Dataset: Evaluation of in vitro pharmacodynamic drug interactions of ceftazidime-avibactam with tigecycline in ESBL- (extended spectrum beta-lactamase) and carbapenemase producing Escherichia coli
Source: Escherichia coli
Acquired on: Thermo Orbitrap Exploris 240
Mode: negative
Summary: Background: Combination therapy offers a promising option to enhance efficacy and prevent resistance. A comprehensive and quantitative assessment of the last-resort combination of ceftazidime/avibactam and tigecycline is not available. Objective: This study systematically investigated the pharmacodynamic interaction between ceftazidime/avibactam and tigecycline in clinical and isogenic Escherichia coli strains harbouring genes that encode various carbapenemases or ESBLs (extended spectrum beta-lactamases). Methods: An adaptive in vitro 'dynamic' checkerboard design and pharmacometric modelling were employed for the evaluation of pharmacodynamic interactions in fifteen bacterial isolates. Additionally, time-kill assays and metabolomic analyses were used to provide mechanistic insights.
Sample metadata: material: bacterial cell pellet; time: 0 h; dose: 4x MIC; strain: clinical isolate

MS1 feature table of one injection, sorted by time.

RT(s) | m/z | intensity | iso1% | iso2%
44 | 353.2162 | 8.6e5 | - | -
44 | 714.4515 | 6.7e5 | 64 | -
44 | 381.3381 | 6.3e5 | 34 | -
44 | 787.5132 | 4.1e5 | 40 | -
44 | 408.2064 | 3.7e5 | - | -
44 | 762.5002 | 3.6e5 | - | -
44 | 359.3174 | 2.9e5 | - | -
44 | 219.1756 | 2.8e5 | - | -
44 | 295.1663 | 2.8e5 | - | -
44 | 297.0474 | 2.7e5 | - | -
44 | 421.2997 | 2.4e5 | - | -
44 | 124.0518 | 2.3e5 | - | -
44 | 425.3642 | 2.3e5 | - | -
44 | 373.2605 | 2.2e5 | - | -
44 | 661.6868 | 2.1e5 | - | -
44 | 375.2759 | 2.1e5 | - | -
44 | 435.2250 | 2.1e5 | - | -
44 | 401.2913 | 1.8e5 | - | -
44 | 415.3435 | 1.3e5 | - | -
45 | 293.1796 | 1.9e6 | 23 | -
45 | 379.2528 | 1.8e6 | 13 | 24
45 | 337.2059 | 1.6e6 | 12 | -
45 | 309.2802 | 1.4e6 | 19 | -
45 | 381.2325 | 1.4e6 | 23 | -
45 | 248.1658 | 1.2e6 | 22 | -
45 | 658.5165 | 1.2e6 | 48 | -
45 | 428.3387 | 9.4e5 | - | -
45 | 255.2223 | 7.3e5 | - | -
45 | 700.4362 | 7.0e5 | - | -
45 | 167.1443 | 6.0e5 | - | -
45 | 423.3851 | 6.0e5 | - | -
45 | 425.2585 | 4.8e5 | - | -
45 | 224.0281 | 3.5e5 | - | -
45 | 387.2759 | 3.3e5 | - | -
45 | 716.4311 | 3.0e5 | - | -
45 | 395.3538 | 2.6e5 | - | -
45 | 730.4466 | 2.4e5 | - | -
45 | 432.2793 | 2.0e5 | - | -
45 | 223.0286 | 2.2e6 | - | -
45 | 410.2223 | 1.7e6 | 26 | 29
45 | 219.1029 | 1.6e6 | 16 | -
45 | 337.3116 | 1.5e6 | 22 | -
45 | 193.0872 | 1.3e6 | - | -
45 | 319.2316 | 1.2e6 | 26 | -
45 | 353.2013 | 1.2e6 | - | -
45 | 295.2643 | 9.8e5 | 23 | -
45 | 240.0595 | 8.5e5 | - | -
45 | 254.1400 | 6.9e5 | - | -
45 | 567.5356 | 6.3e5 | 46 | -
45 | 225.1498 | 5.9e5 | - | -
45 | 656.5006 | 5.3e5 | 48 | -
45 | 426.2172 | 4.9e5 | - | -
45 | 489.3256 | 4.1e5 | - | -
45 | 317.2700 | 4.0e5 | - | -
45 | 63.8084 | 3.9e5 | - | -
45 | 70.8167 | 3.8e5 | - | -
45 | 246.1502 | 3.3e5 | - | -
45 | 383.3537 | 3.2e5 | - | -
45 | 365.2375 | 3.0e5 | - | -
45 | 417.2129 | 3.0e5 | - | -
45 | 361.1875 | 2.6e5 | - | -
45 | 437.4007 | 2.5e5 | - | -
45 | 329.2340 | 2.2e5 | - | -
45 | 401.2187 | 2.1e5 | - | -
46 | 116.9073 | 2.2e6 | - | -
46 | 351.2214 | 1.6e6 | - | -
46 | 630.4852 | 1.3e6 | 40 | -
46 | 539.5050 | 1.2e6 | 34 | -
46 | 134.8948 | 1.2e6 | - | -
46 | 249.1498 | 1.1e6 | - | -
46 | 353.3066 | 8.1e5 | 36 | -
46 | 349.2056 | 6.9e5 | - | -
46 | 377.2371 | 6.3e5 | - | -
46 | 303.2331 | 5.8e5 | - | -
46 | 700.4865 | 5.6e5 | 70 | -
46 | 686.4204 | 4.5e5 | - | -
46 | 191.1080 | 4.2e5 | - | -
46 | 397.2271 | 4.0e5 | - | -
46 | 393.2681 | 3.6e5 | - | -
46 | 565.5203 | 3.6e5 | - | -
46 | 351.2908 | 3.2e5 | - | -
46 | 262.1814 | 2.8e5 | - | -
46 | 525.4892 | 2.0e5 | - | -
46 | 235.1340 | 2.0e5 | - | -
46 | 70.3128 | 2.0e5 | - | -
46 | 537.4890 | 1.1e6 | 34 | -
46 | 120.9014 | 7.8e5 | - | -
46 | 461.2943 | 6.1e5 | - | -
46 | 63.8088 | 5.9e5 | - | -
46 | 628.4693 | 4.9e5 | - | -
46 | 355.3224 | 4.3e5 | - | -
46 | 301.2175 | 4.1e5 | - | -
46 | 199.1342 | 3.6e5 | - | -
46 | 136.8919 | 3.4e5 | - | -
46 | 345.2288 | 3.4e5 | - | -
46 | 317.1970 | 3.2e5 | - | -
46 | 361.2236 | 2.9e5 | - | -
46 | 535.4732 | 2.8e5 | - | -
46 | 441.2529 | 2.6e5 | - | -
46 | 375.2414 | 2.5e5 | - | -
46 | 183.0108 | 2.4e5 | - | -
46 | 315.2544 | 2.2e5 | - | -
46 | 469.2841 | 2.0e5 | - | -
47 | 118.9043 | 2.0e6 | - | -
47 | 291.2002 | 1.2e6 | 23 | -
47 | 511.4736 | 1.1e6 | 39 | -
47 | 509.4579 | 7.4e5 | - | -
47 | 510.4608 | 5.4e5 | - | -
47 | 301.1659 | 4.9e5 | - | -
47 | 83.0582 | 3.8e5 | - | -
47 | 275.2229 | 3.5e5 | - | -
47 | 137.0246 | 3.2e5 | - | -
47 | 195.0777 | 2.7e5 | - | -
47 | 483.4422 | 2.3e5 | - | -
47 | 359.2080 | 2.2e5 | - | -
47 | 317.2336 | 2.0e5 | - | -
47 | 291.2178 | 2.0e5 | - | -
47 | 301.2386 | 1.9e5 | - | -
48 | 197.1184 | 3.8e5 | - | -
48 | 323.1689 | 3.4e5 | - | -
48 | 63.3049 | 3.4e5 | - | -
48 | 459.2787 | 3.0e5 | - | -
48 | 397.3330 | 2.7e5 | - | -
48 | 333.2287 | 2.5e5 | - | -
48 | 347.2081 | 2.2e5 | - | -
48 | 363.2394 | 2.1e5 | - | -
48 | 391.2361 | 1.9e5 | - | -
48 | 481.4265 | 1.7e5 | - | -
48 | 199.0169 | 1.5e6 | 15 | 32
48 | 79.9438 | 1.3e6 | - | -
48 | 251.2019 | 9.5e5 | - | -
48 | 731.4861 | 8.5e5 | - | -
48 | 277.1846 | 4.6e5 | - | -
48 | 760.5203 | 4.3e5 | - | -
48 | 313.2751 | 4.1e5 | - | -
48 | 283.1553 | 3.8e5 | - | -
48 | 341.3067 | 3.6e5 | - | -
48 | 233.0821 | 3.0e5 | - | -
48 | 405.2135 | 2.3e5 | - | -
48 | 385.2236 | 2.1e5 | - | -
48 | 79.7198 | 1.9e5 | - | -
48 | 329.0307 | 1.8e5 | - | -
49 | 211.1706 | 7.8e5 | - | -
49 | 249.1861 | 5.0e5 | - | -
49 | 337.1852 | 2.9e5 | - | -
49 | 345.1922 | 2.7e5 | - | -
49 | 299.2229 | 2.4e5 | - | -
49 | 347.1715 | 2.0e5 | - | -
49 | 375.2031 | 1.9e5 | - | -
49 | 327.2543 | 1.7e5 | - | -
50 | 83.0584 | 8.7e5 | - | -
50 | 771.5179 | 6.8e5 | 58 | -
50 | 743.4864 | 6.4e5 | 50 | -
50 | 283.2280 | 6.1e5 | - | -
50 | 705.4704 | 6.1e5 | 59 | -
50 | 82.8345 | 5.8e5 | - | -
50 | 787.5127 | 3.3e5 | - | -
50 | 83.1699 | 3.2e5 | - | -
50 | 689.4398 | 3.0e5 | - | -
50 | 82.9459 | 2.2e5 | - | -
50 | 223.1705 | 2.0e5 | - | -
50 | 85.9491 | 1.8e5 | - | -
50 | 179.8735 | 1.1e5 | - | -
50 | 79.9438 | 2.1e6 | - | -
50 | 255.1968 | 1.8e6 | 12 | -
50 | 665.4398 | 1.8e6 | 41 | 13
50 | 761.4970 | 1.4e6 | 51 | -
50 | 299.2593 | 1.3e6 | 20 | -
50 | 763.5126 | 1.3e6 | 63 | 15
50 | 789.5283 | 1.2e6 | 52 | 19
50 | 295.2280 | 1.1e6 | 23 | -
50 | 663.4240 | 5.9e5 | - | -
50 | 80.0553 | 5.2e5 | - | -
50 | 761.5325 | 4.8e5 | 55 | -
50 | 253.1812 | 4.7e5 | - | -
50 | 733.4670 | 4.4e5 | 50 | -
50 | 363.2031 | 4.1e5 | - | -
50 | 313.2388 | 2.5e5 | - | -
50 | 325.2389 | 2.5e5 | - | -
50 | 355.2858 | 2.1e5 | - | -
50 | 421.2452 | 2.1e5 | - | -
50 | 377.2188 | 1.9e5 | - | -
50 | 379.2344 | 1.9e5 | - | -
51 | 271.2281 | 2.0e6 | 17 | -
51 | 239.1291 | 1.8e6 | 16 | -
51 | 735.4816 | 1.5e6 | 40 | 11
51 | 99.0452 | 5.4e5 | - | -
51 | 297.1709 | 5.4e5 | - | -
51 | 759.5172 | 5.3e5 | - | -
51 | 267.1967 | 5.1e5 | - | -
51 | 257.1397 | 3.6e5 | - | -
51 | 285.2438 | 3.0e5 | - | -
51 | 283.1917 | 2.9e5 | - | -
51 | 97.0660 | 2.9e5 | - | -
51 | 223.1342 | 2.8e5 | - | -
51 | 707.4865 | 2.7e5 | - | -
51 | 732.4897 | 2.7e5 | - | -
51 | 227.1291 | 2.6e5 | - | -
51 | 287.1866 | 2.6e5 | - | -
51 | 759.4808 | 2.3e5 | - | -
